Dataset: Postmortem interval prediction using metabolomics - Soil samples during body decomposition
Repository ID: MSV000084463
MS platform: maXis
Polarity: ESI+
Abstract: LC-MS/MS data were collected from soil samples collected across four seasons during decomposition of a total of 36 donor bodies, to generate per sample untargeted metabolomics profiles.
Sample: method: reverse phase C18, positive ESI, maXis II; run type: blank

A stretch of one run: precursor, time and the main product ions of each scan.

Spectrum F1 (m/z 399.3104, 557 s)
399.3047 100
190.8968 17
289.2790 15
299.1660 13

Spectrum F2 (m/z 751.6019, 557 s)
751.5980 100
311.2960 4
748.5272 4
309.2901 4
748.5804 4
437.1755 4
748.6574 3
217.1411 3
365.1346 3
310.2317 3
401.2445 3
310.2773 3
115.0743 3
438.2036 3
265.1948 2
469.3428 2
292.2292 2
378.3116 2
710.3022 2
215.1563 2
233.0827 2
249.1369 2

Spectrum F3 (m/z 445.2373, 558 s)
445.2356 100
337.1027 51
443.3378 49
443.3076 39
315.0959 34
371.1604 27
389.1684 26
179.0627 25
331.0989 23
259.0272 22
290.1328 16
260.0403 15
315.0535 14
360.0069 14
343.1519 13
217.0705 12
443.2423 8
443.7053 5
403.0745 4

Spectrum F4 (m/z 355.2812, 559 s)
355.2838 100
240.0582 28
353.2017 25
219.1023 18
353.2650 14
353.3715 13
215.0718 13
259.1860 12
313.9984 12
351.8079 6

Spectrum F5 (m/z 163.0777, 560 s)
163.0754 100
105.0276 10

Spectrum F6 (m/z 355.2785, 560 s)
355.2794 100
123.1260 13
353.2338 9
295.0994 9
222.0583 8
315.2013 6
297.0352 6
162.8258 4

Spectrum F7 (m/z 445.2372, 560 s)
445.2422 100
259.0307 31
333.0984 24
287.0624 19
443.3443 17
316.1007 17
443.1746 13
347.1680 12
338.0758 11
315.0928 9
371.1465 8
317.8226 7
268.2089 4

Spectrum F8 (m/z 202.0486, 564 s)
202.0502 100
184.0742 10
184.1339 6

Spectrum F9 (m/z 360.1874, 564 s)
163.0732 100
105.0357 26
221.1520 12
358.0695 11
325.2024 10
177.1328 10
300.1546 7
164.0813 6

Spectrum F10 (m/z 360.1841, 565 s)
163.0764 100
163.0463 15
105.0280 13
164.0577 11
164.0867 8
165.0802 7
217.0781 6
144.9335 6
149.0452 5
315.7666 5
342.2768 5
181.0957 5

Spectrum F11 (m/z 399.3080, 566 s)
399.3132 100
245.2127 17
397.1227 17
226.1673 14
337.0981 13
353.2011 13
323.2356 10
338.0909 10
397.2994 3

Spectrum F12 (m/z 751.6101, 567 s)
751.6032 100
469.3373 4
309.2800 4
749.6122 3
312.9426 3
310.2799 3
733.4586 2
133.0800 2
550.4217 2
239.1112 2
212.0769 2
561.3464 2
117.0933 2
301.7011 2
713.9269 2
132.0966 2
157.1242 2
545.3848 2
452.1629 2
470.3288 2
599.4646 2
749.4229 2

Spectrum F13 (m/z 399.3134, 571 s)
399.3082 100
397.2813 23
339.0679 20
163.0739 13
337.1036 11
338.0554 10
317.1503 10
338.1010 10
271.1569 8

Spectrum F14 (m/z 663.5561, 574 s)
663.5493 100
661.5612 4
175.1368 3
145.1018 3
365.1253 3
602.4644 3
311.2892 2
331.1988 2
335.2418 2
377.2793 2
478.3923 2
381.2727 2
440.1951 2
660.5908 2
406.3598 2
299.0695 2
402.3339 2
310.2689 2
324.1425 2
325.2006 2
332.1508 2
351.1061 2

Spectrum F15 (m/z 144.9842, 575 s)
144.9864 100
121.9678 91
121.9340 19

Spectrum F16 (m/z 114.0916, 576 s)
114.0912 100
86.0578 12

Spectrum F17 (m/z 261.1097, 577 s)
261.1070 100
256.8912 9

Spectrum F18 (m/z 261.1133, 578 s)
261.1096 100
170.1987 11
237.9033 6
242.2043 2

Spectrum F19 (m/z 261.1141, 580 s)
230.8524 100
225.1408 70
253.3649 63

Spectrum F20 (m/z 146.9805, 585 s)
146.9845 100
121.9712 30
105.9429 22
124.9449 19
123.9700 18
123.9530 6
126.9442 6

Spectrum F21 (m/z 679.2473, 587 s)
365.1362 100
337.1031 44
366.1294 24
338.1038 11
365.0651 6

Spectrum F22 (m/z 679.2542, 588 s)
365.1333 100
337.0982 50
366.1452 21
338.0985 12

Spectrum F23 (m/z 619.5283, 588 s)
619.5223 100
617.5013 12
292.2125 5
251.2049 3
310.2935 3
366.1577 3
260.1975 3
411.9893 3
308.1191 3
173.1576 3
334.9296 3
307.1459 3
352.8987 2
337.1100 2
540.0187 2
617.6418 2
333.8693 2
616.5760 1
311.2961 1
210.2319 1
617.3802 1
261.1063 1

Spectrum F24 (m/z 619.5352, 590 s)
619.5330 100
337.1011 8
617.4893 4
329.0034 4
616.5298 4
449.0363 3
617.5211 3
115.1072 3
365.1209 3
574.2181 3
366.1368 3
306.2262 3
279.1494 2
303.1240 2
323.3145 2
304.1262 2
613.0477 2
616.1791 2
617.3142 1
309.1555 1

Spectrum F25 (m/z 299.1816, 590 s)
299.1794 100
265.1553 28
283.1519 20
236.1011 12

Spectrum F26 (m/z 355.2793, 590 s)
355.2789 100
312.2625 17
233.0748 16
353.2775 13
191.0070 12
217.1454 12
227.1374 8
352.8023 6
167.0045 6
350.8854 6

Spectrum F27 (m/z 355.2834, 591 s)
310.9722 100
222.0396 88
313.1966 86
295.1276 72
353.1883 70
353.3241 62
353.2245 59
345.3887 31

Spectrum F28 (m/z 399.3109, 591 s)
399.3105 100
337.1095 28
357.1875 10
397.1608 8
337.0746 7

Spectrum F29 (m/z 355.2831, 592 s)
355.2806 100
163.0090 9
353.2337 8
353.2002 7
334.9808 7
320.8285 5
150.0602 3

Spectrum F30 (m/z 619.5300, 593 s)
619.5279 100
307.1302 4
286.9906 3
617.5253 3
454.9393 3
482.9532 3
303.0887 2
279.1528 2
589.9373 2
327.2100 2
337.0985 2
365.1338 2
331.9545 2
345.2702 2
325.8621 2
614.5197 1
309.1218 1
391.2487 1
609.8287 1
602.5724 1
303.1176 1
366.2169 1

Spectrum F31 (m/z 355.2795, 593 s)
285.0236 100
309.1413 96
353.2626 96
315.0961 94
352.8579 44
311.1476 41

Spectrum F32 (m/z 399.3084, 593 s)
399.3083 100
337.1052 19
222.0916 13
340.1163 9
338.0724 5

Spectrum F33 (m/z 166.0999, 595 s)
166.1021 100
83.0600 14
124.0734 10
139.0977 10
124.0920 9

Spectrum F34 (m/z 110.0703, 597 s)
110.0692 100
99.0062 17
98.0090 17
99.0200 15
97.0016 11

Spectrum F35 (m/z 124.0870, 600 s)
124.0882 100
115.9635 27
113.9640 20
120.9811 12
116.9743 10
84.9502 8
109.9491 7
114.9645 6
113.9321 4
101.9484 3

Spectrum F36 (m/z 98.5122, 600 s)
86.0080 100
96.0170 91
97.0098 64
88.0065 48
